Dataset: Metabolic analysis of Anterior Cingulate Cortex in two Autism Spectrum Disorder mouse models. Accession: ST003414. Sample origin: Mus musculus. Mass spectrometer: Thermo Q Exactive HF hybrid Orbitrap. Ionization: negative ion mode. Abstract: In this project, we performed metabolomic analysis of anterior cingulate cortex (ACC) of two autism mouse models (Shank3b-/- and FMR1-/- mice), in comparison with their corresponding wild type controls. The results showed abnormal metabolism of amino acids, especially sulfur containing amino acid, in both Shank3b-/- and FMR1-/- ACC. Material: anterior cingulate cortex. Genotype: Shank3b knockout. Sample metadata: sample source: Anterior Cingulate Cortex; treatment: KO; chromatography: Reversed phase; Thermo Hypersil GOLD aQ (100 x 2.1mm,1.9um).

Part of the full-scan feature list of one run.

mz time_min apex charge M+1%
318.079 10.78 1.5e5 - -
236.076 10.78 1.5e5 - -
353.014 10.79 1.2e5 - -
413.036 10.79 1.0e5 - -
115.923 10.80 3.5e5 - -
116.933 10.80 1.6e5 - -
213.150 10.82 2.0e5 1 17
115.943 10.83 3.3e5 - -
185.119 10.83 1.7e5 - -
231.870 10.83 2.3e5 - -
211.135 10.83 1.2e5 - -
259.109 10.84 8.3e5 1 17
293.097 10.84 6.0e5 1 18
247.109 10.85 1.4e5 - -
215.120 10.85 1.3e5 - -
255.160 10.85 1.1e5 - -
223.029 10.87 2.9e5 - -
115.899 10.88 3.2e5 - -
116.953 10.90 1.6e5 - -
236.039 10.91 1.3e5 - -
202.091 10.92 4.2e5 1 11
115.944 10.92 3.2e5 - -
236.097 10.93 1.6e5 - -
116.905 10.94 1.9e5 - -
115.916 10.94 1.8e5 - -
177.093 10.95 4.1e5 1 15
369.229 10.96 1.3e6 1 22
193.087 10.97 1.2e5 - -
115.943 10.98 3.5e5 - -
116.951 10.98 2.0e5 - -
325.203 10.99 1.1e5 - -
115.898 11.01 3.2e5 1 13
116.906 11.01 2.0e5 - -
160.898 11.01 1.1e5 - -
217.004 11.02 5.6e5 - -
187.134 11.04 1.2e5 - -
116.953 11.05 1.8e5 - -
236.079 11.05 1.5e5 - -
188.112 11.05 1.1e5 - -
160.974 11.05 1.1e5 - -
